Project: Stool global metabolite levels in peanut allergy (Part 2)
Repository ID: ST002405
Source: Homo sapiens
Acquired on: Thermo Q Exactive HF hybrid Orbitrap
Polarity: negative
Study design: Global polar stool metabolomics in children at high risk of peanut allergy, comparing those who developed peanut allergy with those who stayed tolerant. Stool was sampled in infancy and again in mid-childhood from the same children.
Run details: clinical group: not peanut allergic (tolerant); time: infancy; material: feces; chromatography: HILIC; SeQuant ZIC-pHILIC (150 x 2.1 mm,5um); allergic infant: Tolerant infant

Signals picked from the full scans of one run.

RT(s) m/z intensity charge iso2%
214 251.112 2.4e5 - -
214 112.938 2.3e5 - -
214 262.150 1.2e5 - -
214 96.233 1.1e5 - -
214 184.110 9.4e4 - -
214 393.265 8.8e4 - -
216 195.069 2.1e5 - -
216 275.158 9.1e4 - -
216 77.947 8.5e4 - -
218 112.722 2.0e5 - -
218 113.247 1.8e5 - -
218 305.150 1.7e5 - -
218 243.508 1.5e5 - -
218 558.769 1.5e5 - -
218 174.944 1.4e5 - -
219 482.287 2.5e5 - -
219 113.029 2.2e5 - -
219 206.996 1.7e5 - -
219 943.487 1.3e5 - -
219 116.071 6.5e4 - -
219 368.177 5.9e4 - -
221 222.091 1.5e5 - -
221 262.070 1.5e5 - -
221 250.108 1.3e5 - -
221 511.284 1.1e5 - -
221 259.108 1.0e5 - -
221 271.061 1.0e5 - -
221 259.130 4.2e4 - -
223 553.271 2.6e5 2 -
223 144.974 1.4e5 - -
223 537.263 1.1e5 - -
223 646.302 1.1e5 - -
223 286.166 1.1e5 - -
223 478.250 9.5e4 - -
223 236.056 8.9e4 - -
223 160.076 8.2e4 - -
223 77.779 4.0e4 - -
223 70.697 3.8e4 - -
224 184.097 2.8e5 - -
224 269.126 2.1e5 - -
224 134.006 1.5e5 - -
224 254.103 1.2e5 - -
224 317.114 9.9e4 - -
224 422.262 3.9e4 - -
226 196.094 1.3e5 - -
226 169.098 1.3e5 - -
226 114.935 1.1e5 - -
226 293.151 9.7e4 - -
226 325.093 8.7e4 - -
226 429.262 8.6e4 - -
226 164.034 8.6e4 - -
226 285.145 7.2e4 - -
226 624.810 3.6e4 - -
226 111.081 3.4e4 - -
227 127.076 2.5e5 - -
227 646.804 1.0e5 - -
227 545.273 9.2e4 - -
227 92.021 8.4e4 - -
227 241.114 7.5e4 - -
227 479.301 6.8e4 - -
228 146.024 2.5e5 - -
228 232.560 1.6e5 - -
228 187.061 1.1e5 - -
228 655.302 1.0e5 - -
228 200.173 7.7e4 - -
228 201.087 7.7e4 - -
228 115.039 7.6e4 - -
228 283.061 7.1e4 - -
228 240.640 7.0e4 - -
228 248.092 6.1e4 - -
228 86.366 5.8e4 - -
228 107.881 5.7e4 - -
228 121.788 3.8e4 - -
230 134.006 1.6e5 - -
230 192.066 1.2e5 - -
230 436.199 9.1e4 - -
230 137.060 5.8e4 - -
232 544.772 1.3e5 - -
232 308.060 1.1e5 - -
232 73.028 1.0e5 - -
232 253.123 8.9e4 - -
232 201.076 7.2e4 - -
232 215.056 6.8e4 - -
232 90.027 6.1e4 - -
232 277.139 5.7e4 - -
232 537.764 5.6e4 - -
233 161.986 2.3e5 - -
233 130.086 1.1e5 - -
233 123.044 7.8e4 - -
233 173.081 7.0e4 - -
233 243.046 6.6e4 - -
233 91.039 6.4e4 - -
235 274.039 1.8e5 - -
235 453.322 1.2e5 - -
235 438.137 9.2e4 - -
235 407.135 9.1e4 - -
235 96.969 9.0e4 - -
235 87.044 8.6e4 - -
235 268.967 7.9e4 - -
235 215.092 6.5e4 - -
235 236.070 6.1e4 - -
236 241.072 5.0e4 - -
238 341.594 8.4e4 - -
238 101.049 8.2e4 - -
238 253.071 7.6e4 - -
238 171.113 7.6e4 - -
238 491.261 7.5e4 - -
238 90.970 7.5e4 - -
238 151.039 7.4e4 - -
238 159.102 7.2e4 - -
238 101.047 6.6e4 - -
238 393.265 5.2e4 - -
238 295.111 5.1e4 - -
238 166.978 4.8e4 - -
240 208.010 1.6e5 - -
240 100.819 1.5e5 - -
240 172.991 1.1e5 - -
240 252.978 8.0e4 - -
240 123.901 7.1e4 - -
240 234.169 6.8e4 - -
240 269.067 6.6e4 - -
240 93.018 5.3e4 - -
240 262.060 5.1e4 - -
240 214.108 4.8e4 - -
240 96.228 4.7e4 - -
241 407.426 8.4e4 - -
241 286.177 8.0e4 - -
241 343.199 7.1e4 - -
241 93.000 5.7e4 - -
241 211.061 5.4e4 - -
241 121.790 4.9e4 - -
243 93.033 2.1e5 - -
243 367.842 1.6e5 - -
243 194.082 1.5e5 - -
243 400.998 9.0e4 - -
243 282.252 5.5e4 - -
243 216.124 5.0e4 - -
243 146.423 5.0e4 - -
244 101.097 6.5e4 - -
244 244.614 5.6e4 2 -
244 77.945 5.2e4 - -
244 230.103 4.4e4 - -
244 86.367 4.2e4 - -
244 138.569 3.8e4 - -
246 194.049 2.6e5 - -
246 423.177 1.7e5 - -
246 101.023 1.1e5 - -
246 261.563 1.0e5 - -
246 262.571 9.7e4 - -
246 199.061 9.6e4 - -
246 90.970 8.2e4 - -
246 592.060 7.6e4 - -
246 101.074 5.7e4 - -
246 456.738 5.0e4 - -
247 166.054 2.1e5 - -
247 106.040 2.0e5 - -
247 174.986 1.1e5 - -
247 430.984 8.7e4 - -
247 256.236 7.4e4 - -
247 170.094 5.3e4 - -
247 349.002 4.6e4 - -
249 223.993 1.2e5 - -
249 228.502 1.1e5 - -
249 432.981 8.6e4 - -
249 285.098 6.3e4 - -
250 261.062 2.7e5 - -
250 143.107 2.2e5 - -
250 461.997 2.2e5 - -
250 251.112 9.7e4 - -
250 400.004 9.0e4 - -
250 339.065 5.3e4 - -
251 135.016 9.5e4 - -
251 236.070 5.7e4 - -
253 202.054 1.9e5 - -
253 100.819 1.8e5 - -
253 101.301 1.7e5 - -
253 215.140 1.3e5 - -
253 389.193 1.2e5 1 -
253 590.064 8.8e4 - -
253 101.282 5.2e4 - -
253 270.146 4.8e4 - -
254 222.995 2.7e5 - -
254 229.582 1.1e5 - -
254 461.003 7.8e4 - -
254 505.255 7.1e4 - -
254 235.170 6.3e4 - -
254 103.998 5.6e4 - -
254 214.001 5.2e4 - -
254 159.077 4.5e4 - -
254 77.947 4.0e4 - -
254 86.369 3.9e4 - -
256 116.071 1.2e5 - -
256 341.093 1.1e5 - -
256 135.073 9.8e4 - -
256 229.119 8.3e4 - -
256 213.076 8.1e4 - -
256 286.166 7.7e4 - -
256 254.072 7.5e4 - -
256 176.071 5.5e4 - -
256 333.193 4.8e4 - -
256 129.091 4.5e4 - -
256 553.772 4.1e4 - -
257 91.039 1.0e5 - -
257 130.087 8.1e4 - -
257 98.024 8.0e4 - -
257 111.019 7.7e4 - -
257 199.108 4.7e4 - -
257 107.887 4.2e4 - -
259 127.050 2.6e5 - -
259 106.040 8.0e4 - -
259 147.066 6.3e4 - -
259 255.087 5.9e4 - -
259 185.082 5.4e4 - -
259 235.108 5.3e4 - -
259 87.008 4.3e4 - -
260 92.058 2.3e5 - -
260 157.123 1.8e5 - -
260 180.015 1.6e5 - -
260 87.044 9.9e4 - -
260 231.549 9.5e4 - -
260 225.076 8.7e4 - -
260 293.151 8.6e4 - -
260 165.040 8.1e4 - -
260 227.056 7.3e4 - -
260 193.054 5.4e4 - -
260 271.130 5.1e4 - -
260 362.227 5.0e4 - -
260 116.079 5.0e4 - -
260 223.497 4.9e4 - -
260 322.148 4.7e4 - -
260 169.050 4.6e4 - -
260 244.082 4.5e4 - -
260 491.760 4.4e4 - -
261 325.079 2.3e5 - -
261 264.107 1.3e5 - -
261 116.071 1.2e5 - -
261 257.139 1.1e5 - -
261 91.070 7.7e4 - -
261 485.221 7.3e4 - -
261 188.092 5.5e4 - -
261 233.154 5.3e4 - -
261 182.045 5.2e4 - -
261 95.979 5.1e4 - -
263 73.028 1.3e5 - -
263 261.563 8.3e4 - -
263 203.128 6.0e4 - -
263 115.039 5.1e4 - -
263 150.001 4.8e4 - -
263 436.199 4.7e4 - -
263 174.048 4.5e4 - -
263 85.028 4.2e4 - -
263 536.273 4.0e4 - -
263 199.097 3.9e4 - -
264 90.970 7.8e4 - -
264 129.055 6.8e4 - -
264 286.177 5.7e4 - -
264 357.192 5.4e4 - -
264 472.245 5.4e4 - -
264 201.040 3.7e4 - -
265 103.065 1.6e5 - -
265 162.902 8.4e4 - -
265 198.077 7.4e4 - -
265 325.580 6.1e4 - -
265 171.102 6.0e4 - -
265 158.045 4.5e4 - -
265 148.040 3.8e4 - -
265 75.008 3.7e4 - -
265 243.087 3.6e4 - -
267 101.042 1.7e5 - -
267 103.066 6.7e4 - -
267 114.935 6.4e4 - -
267 189.030 5.8e4 - -
267 98.024 5.1e4 - -
267 491.262 5.0e4 - -
267 159.085 4.9e4 - -
267 573.775 4.6e4 - -
268 127.051 1.8e5 - -
268 113.023 6.0e4 - -
268 185.045 5.5e4 - -
268 419.194 3.9e4 - -
268 194.077 3.6e4 - -
268 107.884 3.6e4 - -
270 91.039 8.8e4 - -
270 80.011 6.3e4 - -
270 164.899 5.0e4 - -
270 212.093 3.6e4 - -
270 181.053 3.5e4 - -
270 558.769 3.4e4 - -
271 123.901 7.3e4 - -
271 161.027 6.5e4 - -
271 171.066 5.8e4 - -
271 130.087 5.6e4 - -
271 131.034 4.6e4 - -
271 215.103 4.1e4 - -
271 332.041 3.7e4 - -
272 227.103 1.2e5 - -
272 116.071 8.6e4 - -
272 381.228 6.2e4 - -
272 198.077 6.0e4 - -
272 151.039 4.9e4 - -
274 222.995 2.0e5 - -
274 100.819 6.0e4 - -
274 505.757 4.1e4 - -
274 80.964 3.9e4 - -
275 227.140 1.3e5 - -
275 245.093 1.2e5 - -
275 177.022 1.1e5 - -
275 304.078 9.4e4 - -
275 154.062 7.5e4 - -
275 343.198 7.4e4 - -
275 675.304 6.5e4 2 -
275 215.056 5.8e4 - -
275 85.028 4.9e4 - -
275 272.162 4.7e4 - -
275 117.055 4.6e4 - -
275 145.050 4.1e4 - -
275 242.086 4.1e4 - -
275 195.033 3.8e4 - -
275 303.154 3.6e4 - -
276 166.054 2.0e5 - -
276 133.032 1.4e5 - -
276 116.934 1.0e5 - -
276 189.040 7.7e4 - -
276 187.061 7.0e4 - -
276 133.086 4.7e4 - -
278 123.901 1.1e5 - -
278 105.935 6.9e4 - -
278 241.114 4.6e4 2 -
278 196.866 4.5e4 - -
279 198.040 1.5e5 - -
279 198.077 7.0e4 - -
279 285.073 6.7e4 - -
279 125.900 4.7e4 - -
279 92.021 4.2e4 - -
279 128.035 4.1e4 - -
279 260.150 3.4e4 - -
280 287.056 1.1e5 - -
280 98.024 4.8e4 - -
280 194.868 3.6e4 - -
280 504.177 3.5e4 - -
282 105.935 6.4e4 - -
282 116.071 5.8e4 - -
282 116.934 5.3e4 - -
282 170.082 5.1e4 - -
282 125.899 4.6e4 - -
283 157.123 1.3e5 - -
283 207.990 5.5e4 - -
283 159.066 3.4e4 - -
283 233.105 3.4e4 - -
284 143.107 1.5e5 - -
284 133.032 9.4e4 - -
284 186.077 9.4e4 - -
284 131.034 6.6e4 - -
284 236.092 4.8e4 - -
284 255.044 4.3e4 - -
285 176.038 2.0e5 - -
285 117.055 7.8e4 - -
285 151.050 6.7e4 - -
285 129.055 5.1e4 - -
285 233.104 4.2e4 - -
285 171.066 3.7e4 - -
288 285.040 2.0e5 - -
288 101.078 1.4e5 - -
288 152.986 7.8e4 - -
288 130.087 4.7e4 - -
288 171.102 4.2e4 - -
288 129.091 4.0e4 - -
288 257.067 3.4e4 - -
288 236.060 3.4e4 - -
289 116.071 5.2e4 - -
290 113.024 9.8e4 - -
290 96.969 6.7e4 - -
290 198.077 6.0e4 - -
290 126.038 5.5e4 - -
290 159.085 4.0e4 - -
292 152.082 2.4e5 - -
292 83.013 1.1e5 - -
292 91.054 9.7e4 - -
293 106.040 7.8e4 - -
293 235.109 4.0e4 - -
293 286.044 3.8e4 - -
293 169.770 3.7e4 - -
296 117.055 9.6e4 - -
296 131.034 8.1e4 - -
296 367.842 7.9e4 - -
296 287.077 4.1e4 - -
296 271.155 3.8e4 - -
296 424.181 3.5e4 - -
296 141.018 3.5e4 - -
297 87.030 2.5e5 - -
297 230.139 1.7e5 - -
297 179.038 1.2e5 - -
297 90.970 8.1e4 - -
297 215.056 7.7e4 - -
297 200.056 6.5e4 - -
297 187.072 5.6e4 - -
297 373.187 4.2e4 - -
297 194.045 3.9e4 - -
297 174.022 3.9e4 - -
297 259.082 3.4e4 - -
